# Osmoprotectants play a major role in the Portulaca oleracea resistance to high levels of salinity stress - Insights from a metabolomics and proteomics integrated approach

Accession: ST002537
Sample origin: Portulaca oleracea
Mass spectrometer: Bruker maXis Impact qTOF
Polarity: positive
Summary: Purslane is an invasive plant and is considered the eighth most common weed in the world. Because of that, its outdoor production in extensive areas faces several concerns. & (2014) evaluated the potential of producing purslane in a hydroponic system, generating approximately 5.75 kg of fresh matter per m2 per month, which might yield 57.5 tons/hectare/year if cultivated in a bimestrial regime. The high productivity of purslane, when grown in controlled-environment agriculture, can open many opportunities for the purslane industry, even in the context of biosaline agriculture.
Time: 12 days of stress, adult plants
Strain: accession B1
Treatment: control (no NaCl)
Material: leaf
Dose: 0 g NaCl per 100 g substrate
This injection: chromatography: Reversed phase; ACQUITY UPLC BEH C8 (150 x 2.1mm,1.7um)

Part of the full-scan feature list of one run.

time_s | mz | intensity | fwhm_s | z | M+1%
739 | 159.0 | 1.1e3 | 2 | - | -
741 | 159.0 | 1.1e3 | 2 | - | -
742 | 218.0 | 1.8e3 | 8 | - | -
744 | 109.5 | 1.4e3 | 2 | - | -
748 | 149.0 | 2.3e3 | 10 | - | -
748 | 159.0 | 1.3e3 | 6 | - | -
752 | 218.0 | 1.4e3 | 5 | - | -
753 | 343.3 | 2.4e3 | 4 | - | -
754 | 240.2 | 2.2e3 | 4 | - | -
754 | 119.1 | 1.4e3 | 4 | - | -
755 | 211.2 | 2.9e3 | 10 | - | -
755 | 266.2 | 1.5e3 | 7 | - | -
756 | 193.2 | 2.9e3 | 10 | - | -
756 | 175.1 | 2.6e3 | 10 | - | -
757 | 229.2 | 1.4e3 | 4 | - | -
758 | 159.0 | 1.2e3 | 3 | - | -
759 | 109.5 | 1.9e3 | 6 | - | -
760 | 100.5 | 1.5e3 | 5 | - | -
762 | 218.0 | 1.5e3 | 5 | - | -
762 | 102.1 | 1.4e3 | 5 | - | -
762 | 119.1 | 1.2e3 | 3 | - | -
764 | 107.0 | 1.4e3 | 3 | - | -
766 | 103.1 | 1.5e3 | 10 | - | -
766 | 119.1 | 1.6e3 | 3 | - | -
773 | 96.5 | 2.2e3 | 22 | - | -
773 | 225.1 | 1.3e3 | 14 | - | -
774 | 254.2 | 2.3e3 | 4 | - | -
776 | 102.1 | 1.2e3 | 4 | - | -
776 | 186.0 | 2.6e3 | 46 | - | -
777 | 225.1 | 1.3e3 | 4 | - | -
778 | 116.0 | 1.4e3 | 4 | - | -
779 | 218.0 | 1.7e3 | 3 | - | -
779 | 105.0 | 2.5e3 | 9 | - | -
779 | 149.0 | 1.4e3 | 9 | - | -
782 | 114.0 | 2.4e3 | 137 | - | -
784 | 133.1 | 1.3e3 | 2 | - | -
785 | 103.1 | 1.3e3 | 3 | - | -
785 | 218.0 | 1.2e3 | 2 | - | -
787 | 318.3 | 1.9e3 | 3 | - | -
787 | 159.0 | 1.4e3 | 2 | - | -
791 | 225.1 | 1.5e3 | 6 | - | -
792 | 132.0 | 1.6e3 | 7 | - | -
792 | 149.0 | 1.2e3 | 3 | - | -
792 | 226.2 | 1.8e3 | 4 | - | -
792 | 158.2 | 1.2e3 | 2 | - | -
794 | 345.1 | 2.4e3 | 4 | - | -
794 | 394.1 | 2.3e3 | 5 | - | -
794 | 699.2 | 1.2e3 | 2 | - | -
794 | 323.1 | 2.7e3 | 3 | - | -
795 | 264.0 | 1.4e3 | 4 | - | -
797 | 103.1 | 1.5e3 | 5 | - | -
797 | 107.0 | 2.0e3 | 8 | - | -
798 | 158.2 | 1.3e3 | 3 | - | -
798 | 100.1 | 1.4e3 | 4 | - | -
799 | 149.0 | 1.7e3 | 4 | - | -
801 | 116.0 | 1.6e3 | 10 | - | -
802 | 261.9 | 1.5e3 | 5 | - | -
803 | 158.2 | 1.7e3 | 5 | - | -
803 | 119.1 | 1.3e3 | 5 | - | -
804 | 105.0 | 2.0e3 | 29 | - | -
806 | 203.0 | 1.5e3 | 9 | - | -
807 | 268.3 | 1.6e3 | 2 | - | -
808 | 694.4 | 1.5e3 | 3 | - | -
808 | 371.3 | 2.3e3 | 4 | - | -
809 | 179.1 | 1.4e3 | 3 | - | -
810 | 194.1 | 2.8e3 | 24 | - | -
810 | 132.0 | 2.1e3 | 3 | - | -
811 | 149.0 | 1.5e3 | 6 | - | -
814 | 304.3 | 2.4e3 | 6 | - | -
814 | 225.1 | 1.4e3 | 6 | - | -
816 | 243.9 | 1.4e3 | 2 | - | -
816 | 345.1 | 2.3e3 | 5 | - | -
816 | 264.0 | 2.2e3 | 3 | - | -
816 | 394.1 | 2.3e3 | 5 | - | -
816 | 282.0 | 1.7e3 | 3 | - | -
817 | 323.1 | 2.5e3 | 4 | - | -
817 | 538.0 | 1.6e3 | 3 | - | -
819 | 149.0 | 1.2e3 | 3 | - | -
819 | 144.0 | 1.7e3 | 5 | - | -
820 | 203.0 | 1.2e3 | 2 | - | -
821 | 158.2 | 1.4e3 | 6 | - | -
822 | 95.5 | 1.4e3 | 6 | - | -
823 | 453.2 | 1.7e3 | 27 | - | -
824 | 105.0 | 1.9e3 | 9 | - | -
825 | 86.5 | 1.5e3 | 5 | - | -
825 | 259.9 | 1.4e3 | 4 | - | -
830 | 451.2 | 3.0e3 | 33 | - | -
831 | 201.0 | 1.0e3 | 2 | - | -
832 | 209.2 | 2.0e3 | 3 | - | -
832 | 86.5 | 1.4e3 | 6 | - | -
832 | 149.0 | 1.2e3 | 6 | - | -
834 | 158.2 | 1.9e3 | 5 | - | -
834 | 117.0 | 1.7e3 | 2 | - | -
835 | 160.0 | 1.3e3 | 6 | - | -
836 | 141.1 | 1.5e3 | 3 | - | -
836 | 105.0 | 1.3e3 | 4 | - | -
839 | 117.0 | 1.6e3 | 3 | - | -
839 | 139.0 | 1.1e3 | 2 | - | -
839 | 256.9 | 2.3e3 | 30 | - | -
840 | 86.5 | 1.9e3 | 2 | - | -
840 | 194.1 | 2.7e3 | 71 | - | -
840 | 259.9 | 1.4e3 | 10 | - | -
841 | 195.1 | 2.2e3 | 3 | - | -
841 | 105.0 | 1.3e3 | 4 | - | -
843 | 96.5 | 1.3e3 | 3 | - | -
844 | 149.0 | 1.3e3 | 8 | - | -
845 | 95.5 | 1.8e3 | 5 | - | -
845 | 117.0 | 1.6e3 | 6 | - | -
845 | 263.9 | 1.8e3 | 16 | - | -
845 | 498.3 | 1.4e3 | 2 | - | -
846 | 225.1 | 1.4e3 | 2 | - | -
846 | 233.9 | 2.3e3 | 26 | - | -
846 | 162.0 | 2.1e3 | 29 | - | -
846 | 185.0 | 1.6e3 | 4 | - | -
846 | 284.9 | 1.6e3 | 10 | - | -
846 | 97.5 | 1.3e3 | 8 | - | -
846 | 134.0 | 1.6e3 | 7 | - | -
847 | 201.0 | 1.6e3 | 6 | - | -
847 | 86.5 | 2.0e3 | 6 | - | -
847 | 245.9 | 1.3e3 | 5 | - | -
848 | 99.0 | 1.6e3 | 6 | - | -
848 | 109.0 | 1.4e3 | 7 | - | -
849 | 225.1 | 1.6e3 | 6 | - | -
850 | 540.0 | 2.1e3 | 8 | - | -
850 | 436.1 | 2.0e3 | 6 | - | -
851 | 367.1 | 1.2e3 | 5 | - | -
851 | 463.1 | 2.2e3 | 6 | - | -
851 | 353.3 | 1.6e3 | 3 | - | -
852 | 361.1 | 2.4e3 | 5 | - | -
852 | 326.0 | 2.1e3 | 7 | - | -
852 | 657.2 | 1.3e3 | 1 | - | -
852 | 539.0 | 1.7e3 | 6 | - | -
852 | 141.1 | 1.4e3 | 3 | - | -
852 | 481.1 | 2.5e3 | 7 | 1 | 43
852 | 340.2 | 2.5e3 | 4 | - | -
852 | 113.1 | 2.2e3 | 6 | - | -
852 | 349.0 | 1.9e3 | 6 | - | -
852 | 721.2 | 1.9e3 | 4 | - | -
852 | 667.3 | 1.3e3 | 3 | - | -
852 | 699.2 | 1.1e3 | 2 | - | -
853 | 742.2 | 2.2e3 | 4 | - | -
853 | 331.0 | 1.8e3 | 5 | - | -
853 | 149.0 | 1.3e3 | 3 | - | -
853 | 456.1 | 3.0e3 | 6 | - | -
853 | 458.1 | 1.7e3 | 6 | - | -
853 | 801.1 | 1.6e3 | 3 | - | -
853 | 480.1 | 1.4e3 | 6 | - | -
853 | 440.1 | 1.3e3 | 3 | - | -
854 | 376.1 | 2.4e3 | 7 | - | -
854 | 561.0 | 1.5e3 | 5 | - | -
856 | 201.0 | 1.6e3 | 5 | - | -
856 | 117.5 | 1.2e3 | 2 | - | -
857 | 121.1 | 2.1e3 | 39 | - | -
857 | 110.5 | 1.3e3 | 4 | - | -
857 | 399.4 | 1.3e3 | 2 | - | -
857 | 97.5 | 1.6e3 | 6 | - | -
858 | 149.0 | 1.4e3 | 5 | - | -
858 | 225.1 | 1.3e3 | 6 | - | -
859 | 95.5 | 1.7e3 | 4 | - | -
860 | 200.2 | 2.6e3 | 4 | - | -
860 | 112.0 | 1.9e3 | 7 | - | -
860 | 86.5 | 1.6e3 | 12 | - | -
861 | 134.0 | 1.5e3 | 5 | - | -
862 | 139.0 | 1.6e3 | 3 | - | -
862 | 479.2 | 1.5e3 | 9 | - | -
862 | 262.9 | 1.3e3 | 3 | - | -
862 | 280.3 | 2.0e3 | 10 | - | -
862 | 149.0 | 1.9e3 | 2 | - | -
863 | 262.9 | 1.3e3 | 3 | - | -
864 | 117.5 | 1.9e3 | 7 | - | -
864 | 122.0 | 1.2e3 | 3 | - | -
865 | 109.0 | 1.7e3 | 30 | - | -
865 | 273.1 | 1.4e3 | 4 | - | -
866 | 95.5 | 1.4e3 | 4 | - | -
867 | 258.9 | 1.4e3 | 4 | - | -
868 | 112.0 | 1.3e3 | 4 | - | -
868 | 479.2 | 1.9e3 | 2 | - | -
868 | 101.1 | 1.4e3 | 1 | - | -
869 | 556.4 | 1.6e3 | 5 | - | -
870 | 443.2 | 2.6e3 | 4 | - | -
870 | 134.0 | 1.8e3 | 13 | - | -
870 | 235.9 | 1.7e3 | 24 | - | -
870 | 164.0 | 1.2e3 | 4 | - | -
871 | 369.4 | 1.6e3 | 13 | - | -
871 | 258.9 | 1.2e3 | 2 | - | -
871 | 327.1 | 2.5e3 | 4 | - | -
871 | 117.5 | 1.5e3 | 5 | - | -
873 | 339.3 | 3.0e3 | 16 | - | -
873 | 141.1 | 1.8e3 | 16 | - | -
874 | 279.9 | 1.7e3 | 8 | - | -
874 | 112.0 | 2.0e3 | 5 | - | -
874 | 394.1 | 1.4e3 | 3 | - | -
875 | 256.9 | 3.0e3 | 41 | - | -
875 | 215.9 | 1.6e3 | 13 | - | -
875 | 99.0 | 2.0e3 | 34 | - | -
875 | 117.5 | 1.4e3 | 2 | - | -
875 | 244.9 | 1.4e3 | 3 | - | -
877 | 134.0 | 1.6e3 | 3 | - | -
877 | 286.9 | 1.5e3 | 2 | - | -
878 | 100.0 | 1.7e3 | 21 | - | -
